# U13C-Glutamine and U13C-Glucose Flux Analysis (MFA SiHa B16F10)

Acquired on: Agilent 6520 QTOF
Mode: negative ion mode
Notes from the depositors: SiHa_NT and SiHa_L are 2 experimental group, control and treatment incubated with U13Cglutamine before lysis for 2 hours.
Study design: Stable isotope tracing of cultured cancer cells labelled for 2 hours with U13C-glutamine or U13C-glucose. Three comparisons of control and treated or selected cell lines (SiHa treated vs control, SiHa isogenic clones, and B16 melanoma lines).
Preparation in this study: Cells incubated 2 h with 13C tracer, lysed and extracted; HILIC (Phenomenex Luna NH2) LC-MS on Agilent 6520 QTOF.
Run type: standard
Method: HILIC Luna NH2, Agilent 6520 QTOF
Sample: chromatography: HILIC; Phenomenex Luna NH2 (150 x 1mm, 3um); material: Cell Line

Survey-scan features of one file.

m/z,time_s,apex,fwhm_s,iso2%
256.964,1687,1.1e3,20,-
404.988,1687,1.0e3,46,-
325.029,1688,2.2e3,42,-
420.231,1688,1.6e3,4,-
445.227,1688,1.6e3,17,-
250.079,1688,1.3e3,26,-
345.087,1688,1.3e3,14,-
249.043,1688,1.3e3,12,-
290.067,1688,1.1e3,7,-
320.163,1688,1.1e3,66,-
713.191,1688,1.0e3,28,-
411.352,1688,1.0e3,25,-
325.025,1689,2.3e3,29,-
515.155,1689,2.1e3,23,-
541.166,1689,1.2e3,14,-
389.215,1689,1.1e3,10,-
339.331,1689,1.0e3,18,-
288.916,1690,1.4e3,37,-
178.988,1690,1.0e3,48,-
168.968,1690,1.0e3,18,-
490.297,1691,1.1e3,23,-
433.271,1692,1.3e3,4,-
445.233,1693,1.7e3,8,-
371.872,1693,1.1e3,41,-
217.104,1693,9.8e2,28,-
258.925,1694,1.8e3,57,-
235.185,1694,1.7e3,33,-
539.149,1694,1.5e3,29,-
420.232,1694,1.2e3,30,-
394.978,1694,1.1e3,36,-
503.287,1695,1.0e3,17,-
476.288,1695,1.0e3,16,-
270.944,1695,1.0e3,52,-
349.074,1695,9.7e2,7,-
220.067,1696,1.2e3,11,-
487.285,1696,1.0e3,16,-
474.284,1697,1.2e3,10,-
587.336,1697,1.1e3,8,-
353.345,1697,1.1e3,23,-
418.241,1698,1.4e3,6,-
